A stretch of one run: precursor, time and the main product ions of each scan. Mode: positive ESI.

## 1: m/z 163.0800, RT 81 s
105.0325 100
127.0416 13
95.0433 11
115.0376 11
119.0153 9
117.9800 9
150.8841 8
151.9988 7

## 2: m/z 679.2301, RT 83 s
365.1363 100
337.1035 60
366.1350 30
338.1068 13
339.1086 3
367.1545 2
346.1458 2
622.0363 2
363.2209 2
536.0819 2
334.1256 2
234.0685 2
478.1515 2
525.2535 2
643.6094 2
464.9903 2
470.8715 2
274.9130 2
631.9485 2
637.2191 2
263.2975 2
354.0535 2
378.9973 2
274.1918 1
585.0414 1
178.9949 1
381.9606 1
436.1516 1
199.0596 1
293.2500 1
364.0100 1
381.2221 1
280.9028 1
412.7065 1
424.9787 1
446.0843 1

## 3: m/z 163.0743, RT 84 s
163.0752 100
105.0333 63
84.9645 11
150.0011 11
118.9971 8
144.9958 8
136.9495 5

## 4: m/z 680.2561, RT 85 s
365.1353 100
337.1046 44
366.1372 21
338.1057 14
622.0262 3
365.0239 2
321.1250 2
317.6564 2
650.0113 2
367.1181 2
472.9140 2
164.0607 2
270.9018 2
470.9806 2
497.5598 2
215.0247 2
429.0898 2
367.1422 1
408.6552 1
317.9985 1
395.9309 1
295.2000 1
335.0163 1
363.1876 1
368.8107 1
436.1453 1
349.9698 1
363.0963 1
597.0525 1
249.9069 1
263.2555 1
311.0001 1
339.1127 1
413.0906 1
243.0942 1
355.9927 1

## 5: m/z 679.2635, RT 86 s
365.1364 100
337.1031 57
366.1389 29
338.1080 12
364.8121 3
366.0904 3
339.1219 3
622.0225 3
367.1475 3
186.7855 2
503.9309 2
268.9843 2
559.9822 2
289.9972 2
405.0299 2
365.0608 2
257.1107 2
424.0474 2
668.0000 2
264.1455 2
232.8995 2
348.9254 2
476.7220 2
524.5571 2
538.4958 2
367.2019 2
481.8154 2
606.8674 2
405.1120 1
585.6367 1
333.2057 1
337.0366 1
523.0411 1
328.9103 1
387.9286 1
558.9328 1

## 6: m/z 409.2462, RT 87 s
409.2428 100
215.1402 38
312.1909 36
265.1507 11
407.2318 10
133.9780 9
212.0988 9
281.3041 9
101.0569 8
126.0571 8
395.2500 8
141.1610 8
149.0587 8
194.9833 8
339.2232 8
359.2378 7
195.1156 7
367.1015 7
385.9860 7
393.2576 6
405.2109 6
308.0817 6
341.1936 6
348.8597 6
397.0697 6
192.0277 6
258.0716 6
294.1844 6
401.1411 6
357.2362 5
387.1594 5

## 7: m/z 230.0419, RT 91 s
230.0403 100
105.0328 31
215.0315 14
196.1404 12
209.0317 10
157.0188 9
77.0447 9
197.0130 9
150.0598 8
163.0254 8
219.0529 8
149.0875 7
152.9843 7
194.1641 7
212.9787 7
213.0071 7
116.0690 7
206.9630 7
149.0212 7
181.9461 6
189.9584 6
193.1186 6
170.1167 6
191.0900 6

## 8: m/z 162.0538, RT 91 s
162.0552 100
105.0333 38
77.0404 13
116.0516 12
107.0199 11
78.1073 10
149.0286 10
81.0420 10
95.0501 10
148.0322 9
119.0484 8
155.8476 7
118.0716 7
136.9543 7
116.9646 6
134.9823 6
144.0401 6

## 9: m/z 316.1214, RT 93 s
149.0590 100
105.0341 12
150.0639 10
106.0382 1
151.0623 1

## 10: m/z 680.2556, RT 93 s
365.1350 100
337.1034 70
366.1400 27
338.1125 10
339.1127 5
197.0155 5
365.0535 4
367.1512 3
364.2682 3
296.9283 3
337.0515 3
338.0677 2
367.0932 2
224.8167 2
240.0660 2
319.2108 2
551.9047 2
555.4860 2
327.9437 2
366.0904 2
243.0997 2
282.0272 2
567.0232 2
601.5445 2
443.8454 2
233.0089 2
500.9804 2
389.9303 1
457.9853 1
479.5009 1
540.0006 1
545.9438 1
605.1796 1
606.3162 1
621.7274 1
499.9560 1

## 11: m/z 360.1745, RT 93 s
163.0748 100
105.0341 28
164.0795 17
149.0569 13
249.9902 6
259.0155 6
197.0145 5
215.0238 5
253.0784 5
268.0936 5
324.8506 4
158.9654 4
106.0377 3
185.9495 3
256.0483 3
343.1590 3
158.0450 3
189.0153 3
269.9301 3
310.9211 3
135.0460 3
228.0463 3
331.1233 3
358.0148 3

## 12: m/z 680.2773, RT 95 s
365.1354 100
337.1039 61
366.1398 24
338.1081 12
622.0292 5
367.1411 4
339.1057 2
581.7485 2
234.0235 2
612.5065 2
560.1371 2
369.0650 2
160.9966 2
400.8328 2
623.0466 1
365.0641 1
485.0561 1
577.0336 1
439.0106 1
407.0446 1
370.8591 1
217.0048 1
149.0453 1
307.2523 1
411.9763 1
597.9447 1
635.4561 1
247.9022 1
281.0945 1
285.9470 1
379.0450 1
487.1320 1
522.0267 1
536.2990 1
80.9466 1
120.1164 1

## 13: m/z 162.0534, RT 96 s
162.0539 100
105.0340 35
117.0558 14
116.0526 12
144.0458 10
130.0430 9
114.9537 9
95.0476 8
135.0762 8
137.9928 7
142.9598 6
117.9646 5
141.0303 5
98.9858 5
144.0161 5
123.0588 5
134.0606 5

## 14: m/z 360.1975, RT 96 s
163.0734 100
105.0338 28
164.0774 9
218.1379 7
163.0410 7
149.0598 7
330.9889 5
165.0635 5
85.0298 5
203.0616 5
151.1000 4
263.9567 4
299.1959 4
326.8612 4
246.0059 3
106.0385 3
300.8449 3

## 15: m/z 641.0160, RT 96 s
602.0192 100
641.0080 91
388.4582 22
338.0983 21
373.9768 20
220.0377 19
334.0746 19
518.0074 18
435.9436 17
586.8311 17
331.9537 16
388.8925 16
601.8332 16
288.9213 16
415.1474 16
473.4060 16
246.9173 15
337.1186 15
362.0232 15
147.0433 14
187.9521 14
285.0448 14
310.9877 14
326.9318 14
445.9428 14
492.2290 14
494.5768 14
407.8727 14
420.1311 14
504.5831 14
533.9570 14
435.9874 13
543.1664 13
316.9507 12
325.0891 12
599.8057 12

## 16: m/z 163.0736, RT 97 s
163.0751 100
105.0328 73
134.9973 10
117.0538 9
152.0300 9
151.0229 8
140.9859 8
160.0412 8
118.0603 7
145.0164 7
149.9762 7
114.0287 7
145.0593 6
144.0445 5

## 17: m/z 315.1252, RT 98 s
149.0593 100
105.0337 11
150.0642 10
151.0646 1
106.0401 1
149.0244 1

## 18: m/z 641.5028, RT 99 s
641.5051 100
602.0204 86
149.0563 37
337.0988 37
397.0582 33
596.5696 27
622.0302 27
399.8541 27
279.0135 25
484.9297 24
486.4724 24
267.0566 23
306.9900 23
603.0141 23
388.4801 22
454.5317 22
191.9470 21
225.0634 21
113.0614 20
281.0811 20
401.8124 20
406.8815 20
258.0607 19
288.9856 19
519.9949 19
158.9995 19
246.8929 19
330.8813 19
451.9163 19
179.0027 18
434.7649 18
564.5074 18
331.0026 17
334.9655 17
452.9031 17
518.9437 17

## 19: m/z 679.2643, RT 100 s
365.1362 100
337.1047 66
366.1396 19
338.1070 11
366.1035 3
339.1132 3
622.0262 3
312.7748 3
337.0310 2
367.1632 2
336.6557 2
364.9489 2
233.0951 2
368.1400 2
530.8762 2
149.0595 2
163.1479 2
341.0771 2
364.4004 1
276.1084 1
391.0601 1
514.9360 1
526.1726 1
597.1880 1
430.9523 1
331.1516 1
333.0598 1
342.9763 1
365.3591 1
643.8668 1
197.0057 1
502.6066 1
560.0206 1
323.0310 1
369.2390 1
408.1679 1

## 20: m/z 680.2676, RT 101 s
365.1347 100
337.1047 53
366.1378 15
338.1072 10
367.1390 7
365.0442 2
388.2915 2
215.0203 2
367.1698 2
317.2960 2
622.0338 2
251.1346 2
365.0652 2
434.4291 2
641.0060 2
478.0023 2
382.0677 1
589.1207 1
388.0816 1
481.9846 1
484.8489 1
678.1379 1
164.9191 1
333.9794 1
534.9707 1
612.1011 1
623.0462 1
327.1880 1
352.2129 1
455.1003 1
327.0591 1
329.9508 1
538.4995 1
567.5315 1
578.1418 1
607.5878 1

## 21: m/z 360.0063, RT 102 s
163.0743 100
105.0328 23
164.0756 14
149.0626 6
105.0122 5
150.0637 4
98.9951 4
342.2295 4
165.0976 3
263.9439 3
185.0777 3
197.0499 3
341.2031 3
343.1458 3
107.0532 3
165.0723 3
262.9379 3
344.1594 3

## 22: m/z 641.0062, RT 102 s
641.0050 100
602.0292 73
581.9929 28
270.9846 20
254.9122 17
282.0786 17
417.0051 16
337.1184 16
407.0355 15
499.7931 15
334.1054 15
131.9552 14
149.0470 14
248.2927 14
435.9879 14
538.0057 14
542.9846 14
476.9009 13
568.2430 13
213.1267 12
283.9102 12
350.0200 12
395.0990 12
598.0024 12
603.0245 12
479.0734 12
522.0174 12
601.9304 11
184.9622 11
274.9041 11
329.0801 11
415.0014 11
620.0532 11
182.0450 10
288.9115 10
390.0829 10

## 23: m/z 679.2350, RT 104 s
365.1378 100
337.1044 58
366.1372 24
338.1051 8
622.0272 3
367.1286 2
586.0269 2
367.1549 2
572.1208 2
339.1122 2
299.9710 2
378.0821 2
398.4737 2
526.0134 2
272.9963 2
336.1044 2
182.0536 2
415.8019 2
635.3227 2
307.9138 1
365.6626 1
365.0028 1
486.2003 1
434.9542 1
478.2558 1
539.9888 1
384.1431 1
441.1091 1
500.1039 1
224.9855 1
337.8621 1
444.1621 1
523.6578 1
556.8933 1
602.9166 1
243.0975 1

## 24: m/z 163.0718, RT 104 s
163.0746 100
105.0327 92
77.0394 13
132.9731 11
90.0621 10
117.9782 10
74.9768 9
141.9542 8
146.9187 8
155.0359 8
158.9850 8
123.9640 7
146.0629 7
84.9606 6

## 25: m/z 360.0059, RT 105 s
163.0746 100
164.0779 36
105.0334 32
310.8593 7
261.1466 5
351.8231 5
232.0862 5
164.9998 4
201.1221 4
119.0909 4
259.0451 4
105.0048 4
321.1909 4
153.0388 3
308.9594 3
343.0773 3
91.0280 3
149.0571 3

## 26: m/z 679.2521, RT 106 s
365.1350 100
337.1040 54
366.1414 18
338.1083 14
365.0798 4
339.1114 3
576.6641 2
367.1361 2
162.0775 2
254.9009 2
493.1522 2
197.0125 2
384.9633 2
621.9935 2
244.0969 2
287.9375 2
614.5801 2
379.0064 2
215.0258 1
621.0662 1
250.9303 1
406.1591 1
243.1041 1
540.9951 1
261.1052 1
661.6481 1
228.9825 1
238.0391 1
414.8398 1
431.4549 1
525.0330 1
136.9034 1
645.0263 1
364.9836 1
427.1308 1
477.0313 1

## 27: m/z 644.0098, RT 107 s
644.0098 100
641.0012 20
149.0578 11
641.5103 7
602.0272 5
150.0701 4
316.1246 4
303.0492 4
330.9933 3
263.1266 3
534.2250 3
292.9022 3
393.9813 2
278.0140 2
315.1250 2
582.9942 2
105.0365 2
246.9176 2
285.1096 2
330.1600 2
138.0514 2
309.0184 2
341.0089 2
209.9141 2
274.9468 2
285.0614 2
301.9145 2
386.0088 2
553.2090 2
578.9390 2
160.9214 2
306.0449 2
331.9607 2
333.1314 2
334.0953 2
641.4677 2

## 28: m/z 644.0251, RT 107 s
641.0023 100
602.0134 28
315.1088 24
642.0046 23
149.0602 23
641.5181 20
509.8987 17
353.9566 14
329.2033 14
460.9374 13
160.9999 13
380.9416 12
476.9674 12
525.0072 12
640.4318 12
272.9282 11
370.9926 11
391.9738 11
420.9261 11
447.0760 11
601.0409 11
243.0257 11
245.9377 11
353.2991 11
642.3147 11
149.0175 10
233.0506 10
562.0081 10
585.0842 10
413.0743 10
582.0222 10
605.0870 10
291.0996 9
427.0929 9
591.0356 9
313.3697 9

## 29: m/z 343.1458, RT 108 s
163.0760 100
105.0336 14
164.0763 12
106.0367 5
165.0853 3
149.1298 3
117.0943 3
240.0331 2
259.9185 2
213.1607 2
225.1490 2
264.8996 2
105.0135 2
164.0331 2
282.1606 2
307.1967 2
331.2110 2
250.9098 2
282.0883 2
221.0227 2
321.0187 2
224.0822 1
118.9763 1
179.0956 1
215.1451 1
278.9536 1
283.1684 1

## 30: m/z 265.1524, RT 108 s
177.0539 100
145.0317 25
89.1065 12
238.0468 11
146.0344 10
245.1941 9
252.0880 8
194.9251 7
243.0831 7
159.0654 7
251.1263 6
116.0660 6
121.0788 6
100.0778 5
134.0574 5
177.0211 5
248.1268 5
147.0775 5
151.9214 5
105.0322 4
178.0535 4
187.0015 4
207.1319 4

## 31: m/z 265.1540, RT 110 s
177.0533 100
265.1521 52
145.0271 22
178.0593 21
248.1300 13
197.0097 7
115.0863 7
216.0320 6
218.9459 5
224.0883 5
190.9681 5
257.0024 4
253.0842 4
260.8741 4
147.0389 4
105.0083 3
105.0382 3
123.0404 3
245.0981 3
166.0818 3
89.1098 3
253.0449 3
105.0245 3
248.0939 3
163.1479 3

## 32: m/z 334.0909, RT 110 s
149.0599 100
150.0631 13
105.0343 7
334.0928 4
149.0200 2
151.0643 2
146.0606 1

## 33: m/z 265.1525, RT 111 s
177.0536 100
265.1531 35
145.0295 24
178.0581 13
197.0105 13
105.0341 11
218.9570 7
248.1307 7
195.0578 6
87.0821 4
177.0164 4
99.0852 4
117.0793 4
204.0534 4
215.0243 4
106.0427 4
220.1747 4
115.0858 4
146.0208 3
243.0080 3
89.1071 3
105.0690 3
137.0098 2
179.0098 2
179.0591 2
206.9847 2
241.9623 2
252.0898 2
118.9201 2

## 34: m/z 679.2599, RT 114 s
365.1352 100
337.1050 59
366.1351 23
338.1026 10
339.1122 5
364.9827 4
622.0255 3
461.0232 2
307.0612 2
676.3675 2
261.9971 2
289.0420 2
545.0651 2
676.2638 2
163.0410 2
331.9294 2
356.8308 2
460.0693 2
640.1976 2
365.1822 2
380.2180 1
339.0744 1
545.1427 1
558.0980 1
185.0126 1
215.0305 1
261.0631 1
365.8023 1
533.0718 1
664.8139 1
379.1164 1
391.9628 1
470.0911 1
626.3426 1
477.0936 1
586.0054 1

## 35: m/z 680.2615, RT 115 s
365.1349 100
337.1034 51
366.1365 30
338.1052 17
365.0829 4
367.1402 3
150.0593 2
345.0094 2
216.9306 2
651.9662 2
336.9579 1
351.9604 1
669.8613 1
138.0253 1
333.7343 1
163.0750 1
540.2259 1
312.1238 1
391.1706 1
444.5434 1
648.9853 1
210.9912 1
368.6782 1
444.9643 1
475.9458 1
518.8980 1
520.6219 1
588.6769 1
238.0263 1
243.0943 1
366.9691 1
602.0255 1
377.9139 1
300.9277 1
393.9994 1
422.9148 1

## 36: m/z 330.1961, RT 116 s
149.0593 100
274.1581 12
156.0769 8
330.1966 7
211.1449 6
86.0974 5
183.1475 5
150.0611 4
105.0333 3
225.1316 2
255.1418 2
155.1531 2
126.0546 2
110.0694 2
169.1340 2
98.0604 1
167.1590 1
312.1917 1

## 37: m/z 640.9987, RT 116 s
602.0204 100
582.0076 42
622.0327 41
332.2021 39
562.0108 33
245.9168 29
457.9875 28
442.2279 26
124.0408 26
522.9933 26
267.0552 24
342.2462 24
288.9870 23
297.1207 23
208.9621 23
287.1313 23
312.9681 22
365.1336 20
518.7120 20
257.9515 20
333.1082 20
160.9890 19
456.0066 19
312.9386 18
316.9966 18
460.9869 18
228.9090 18
625.1901 18
136.0717 17
173.0486 17
275.0075 17
445.8766 17
484.0501 17
582.9857 17
254.9290 16
307.9543 16

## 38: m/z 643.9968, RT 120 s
149.0600 100
315.1104 41
641.0029 41
191.0882 40
642.0013 37
641.5024 35
521.9919 34
337.0998 33
334.0940 32
538.9973 29
640.9604 28
105.0356 27
350.3193 27
602.0025 27
349.1844 26
621.9913 24
312.1864 22
363.0940 22
274.1564 21
330.6998 20
457.9833 20
637.9712 20
172.9774 19
519.9792 19
532.9290 19
222.9794 19
148.8409 18
232.9581 18
236.8968 18
308.1536 18
334.1358 18
338.9728 18
356.6603 18
603.0418 18
198.0085 17
229.9535 17

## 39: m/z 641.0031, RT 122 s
602.0248 100
641.0105 91
330.2000 29
542.0102 27
149.0597 26
582.0237 25
285.0561 24
448.7393 24
566.0522 24
338.9548 23
204.0854 23
323.1434 21
265.0237 21
376.9409 20
252.9080 20
345.0146 20
454.9698 20
622.0173 20
569.2299 18
222.9822 18
354.8896 18
444.8363 18
496.0542 18
374.8709 17
263.0780 16
310.9496 16
116.0701 16
187.0744 16
244.1360 16
339.1418 16
292.1080 15
327.9926 15
350.9430 15
402.4279 15
456.9636 15
570.2894 15

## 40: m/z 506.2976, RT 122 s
506.2955 100
215.1371 47
312.1964 22
409.2543 15
337.0952 13
216.1389 13
126.0534 12
220.0298 9
165.0841 8
481.0864 8
195.1113 8
338.1042 8
348.1088 8
485.0777 7
424.0704 7
407.0311 7
186.9615 6
331.1991 6
365.1357 6
454.0856 6
469.1726 6
181.1050 6
198.9063 6
410.2339 6
473.9044 6
407.1791 5
353.2308 5
378.9560 5
471.4543 5
313.9824 5
499.6012 5
208.0603 4
291.1524 4
313.1105 4
453.0699 4
499.2660 4

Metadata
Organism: Homo sapiens
MS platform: impact
Preparation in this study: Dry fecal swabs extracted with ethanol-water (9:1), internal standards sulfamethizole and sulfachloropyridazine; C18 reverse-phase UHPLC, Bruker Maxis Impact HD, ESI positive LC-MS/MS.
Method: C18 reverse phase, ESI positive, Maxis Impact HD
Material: feces
Clinical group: healthy
Extract: ethanol-water (9:1)
Time: day 12
Data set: Malawi Legume Study
MassIVE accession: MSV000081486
